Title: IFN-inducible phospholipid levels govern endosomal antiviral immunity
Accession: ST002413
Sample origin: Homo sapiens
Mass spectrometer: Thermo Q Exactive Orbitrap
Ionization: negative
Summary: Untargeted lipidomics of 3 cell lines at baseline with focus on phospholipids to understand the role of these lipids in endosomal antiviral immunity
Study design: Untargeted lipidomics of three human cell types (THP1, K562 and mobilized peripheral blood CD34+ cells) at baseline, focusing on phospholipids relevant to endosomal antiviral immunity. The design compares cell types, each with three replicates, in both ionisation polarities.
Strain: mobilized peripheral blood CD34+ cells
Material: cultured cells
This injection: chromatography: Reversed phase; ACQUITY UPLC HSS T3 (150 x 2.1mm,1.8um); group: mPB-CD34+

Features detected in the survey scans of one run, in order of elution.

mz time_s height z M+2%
356.909 210 3.9e3 - -
182.988 210 3.9e3 - -
256.201 210 3.8e3 - -
183.066 210 3.8e3 - -
285.208 211 1.4e4 - -
299.143 211 8.9e3 - -
178.966 211 5.3e3 - -
154.062 211 4.8e3 - -
177.067 211 3.7e3 - -
387.028 212 4.0e3 - -
195.139 213 1.2e4 - -
239.130 213 1.0e4 - -
459.919 213 5.8e3 - -
165.019 213 4.8e3 - -
166.051 213 3.8e3 - -
249.154 213 5.9e3 - -
379.949 213 4.3e3 - -
164.071 213 3.9e3 - -
285.127 214 1.4e4 - -
394.977 214 1.1e4 - -
191.083 214 4.0e3 - -
268.237 214 3.7e3 - -
150.067 214 2.8e4 - -
153.103 214 2.2e4 - -
295.912 214 3.8e3 - -
255.247 214 5.6e3 - -
253.145 214 5.2e3 - -
234.873 214 4.0e3 - -
177.103 214 3.9e3 - -
223.171 214 3.8e3 - -
208.940 215 4.1e3 - -
189.975 215 3.9e3 - -
249.078 216 1.2e4 - -
153.092 216 4.7e3 - -
466.971 216 3.7e3 - -
1365.977 217 6.0e3 - -
353.001 217 3.7e3 - -
168.066 218 3.9e3 - -
257.152 218 3.7e3 - -
163.952 218 1.8e4 - -
346.976 218 1.3e4 - -
474.969 218 6.9e3 - -
237.975 218 3.8e3 - -
498.173 219 2.9e4 - -
255.247 219 5.0e3 - -
453.954 219 4.1e3 - -
223.029 219 1.6e4 - -
172.994 219 1.1e4 - -
150.067 220 2.4e4 - -
159.939 220 1.3e4 - -
269.177 220 8.5e3 - -
257.926 220 4.5e3 - -
555.223 220 4.1e3 - -
228.161 220 3.8e3 - -
289.947 221 6.3e3 - -
195.103 221 4.5e3 - -
370.952 221 5.9e3 - -
198.114 221 4.1e3 - -
352.980 221 4.0e3 - -
283.111 222 1.3e4 - -
169.123 222 8.8e3 - -
499.164 222 8.0e3 - -
162.934 222 6.9e3 - -
519.151 223 1.0e4 - -
208.940 223 4.2e3 - -
371.245 223 1.9e4 - -
270.209 223 3.9e3 - -
325.151 223 3.8e3 - -
249.084 224 5.3e3 - -
215.094 224 3.7e3 - -
242.185 224 5.1e3 - -
398.983 224 4.0e3 - -
209.155 225 5.7e3 - -
279.128 225 4.1e3 - -
215.166 226 2.0e4 - -
249.150 226 6.8e3 - -
255.247 226 5.5e3 - -
281.123 226 4.0e3 - -
351.204 226 3.9e3 - -
196.895 227 4.0e3 - -
254.177 227 4.0e3 - -
183.066 228 3.8e3 - -
191.094 228 4.5e3 - -
265.182 228 4.2e3 - -
445.188 228 4.2e3 - -
237.117 229 2.4e4 1 -
541.289 229 7.3e3 - -
327.165 229 4.4e3 - -
481.267 229 3.8e3 - -
1365.976 230 4.8e3 - -
268.193 231 1.4e4 - -
163.040 231 4.7e3 - -
228.169 231 4.0e3 - -
176.930 231 3.9e3 - -
221.130 231 3.7e3 - -
255.089 231 1.6e4 2 -
152.035 231 8.4e3 - -
217.076 231 4.8e3 - -
297.048 232 7.8e3 - -
215.052 232 6.7e3 - -
183.005 232 4.7e3 - -
195.066 232 3.7e3 - -
316.189 232 4.6e3 - -
511.185 233 1.2e4 1 -
417.157 233 5.0e3 - -
255.223 233 4.1e3 - -
453.954 233 4.0e3 - -
237.975 233 3.7e3 - -
789.551 233 4.8e3 - -
217.040 234 2.4e4 - -
1465.972 234 3.9e3 - -
255.247 234 6.2e3 - -
366.995 234 4.7e3 - -
257.152 236 4.4e3 - -
360.978 236 4.0e3 - -
309.281 236 4.0e3 - -
299.260 236 3.9e3 - -
231.126 237 4.6e3 - -
194.989 238 4.4e3 - -
249.150 238 4.0e3 - -
387.028 239 4.2e3 - -
277.146 239 8.8e3 - -
258.902 239 3.9e3 - -
171.027 240 4.6e3 - -
358.946 240 4.1e3 - -
541.289 240 1.1e4 - -
527.273 240 5.4e3 - -
182.093 240 4.1e3 - -
193.087 241 1.9e4 - -
325.151 241 5.7e3 - -
452.955 241 4.6e3 - -
269.132 242 2.2e4 1 -
163.952 242 1.6e4 - -
265.218 242 4.8e3 - -
453.954 242 4.1e3 - -
237.150 242 9.9e3 - -
293.144 242 7.6e3 - -
392.978 242 6.2e3 - -
203.094 242 5.5e3 - -
200.137 242 3.8e3 - -
255.247 243 5.7e3 - -
213.016 243 4.4e3 - -
364.962 243 3.7e3 - -
418.975 243 2.2e4 - -
462.965 243 1.9e4 - -
150.067 244 2.5e4 - -
297.048 244 1.4e4 - -
255.246 244 5.6e3 - -
525.200 244 4.1e3 - -
519.151 244 3.9e3 - -
165.019 244 3.8e3 - -
315.895 244 3.7e3 - -
381.011 246 5.0e3 - -
371.950 246 4.6e3 - -
466.971 246 4.2e3 - -
281.177 246 3.9e3 - -
276.993 246 3.9e3 - -
215.094 246 3.9e3 - -
445.189 247 3.0e4 1 -
431.172 247 1.0e4 - -
295.265 247 4.7e3 - -
237.187 247 4.5e3 - -
296.901 247 4.3e3 - -
249.150 247 2.8e4 - -
150.067 247 2.1e4 - -
236.105 247 5.1e3 - -
157.098 247 3.7e3 - -
223.134 248 2.5e4 - -
297.208 248 8.3e3 - -
152.082 248 4.2e3 - -
378.277 248 3.8e3 - -
195.139 249 1.2e4 - -
284.196 249 8.8e3 - -
398.983 249 5.1e3 - -
242.185 249 5.0e3 - -
277.182 249 1.3e4 - -
327.219 249 5.8e3 - -
262.097 249 5.7e3 - -
167.107 249 4.2e3 - -
191.108 250 2.8e4 1 -
399.981 250 4.8e3 - -
467.969 250 4.1e3 - -
270.209 250 1.5e4 - -
387.028 250 4.3e3 - -
299.224 251 5.4e3 - -
253.182 252 1.0e4 - -
180.066 252 4.2e3 - -
461.184 253 1.4e4 1 -
255.247 253 6.0e3 - -
297.048 253 5.2e3 - -
447.168 253 7.9e3 - -
255.223 253 3.8e3 - -
385.261 254 5.7e3 - -
180.078 255 4.6e3 - -
240.059 256 1.5e4 1 -
359.085 256 9.2e3 - -
384.968 256 5.7e3 - -
240.969 256 3.9e3 - -
183.066 256 3.8e3 - -
295.138 256 1.2e4 - -
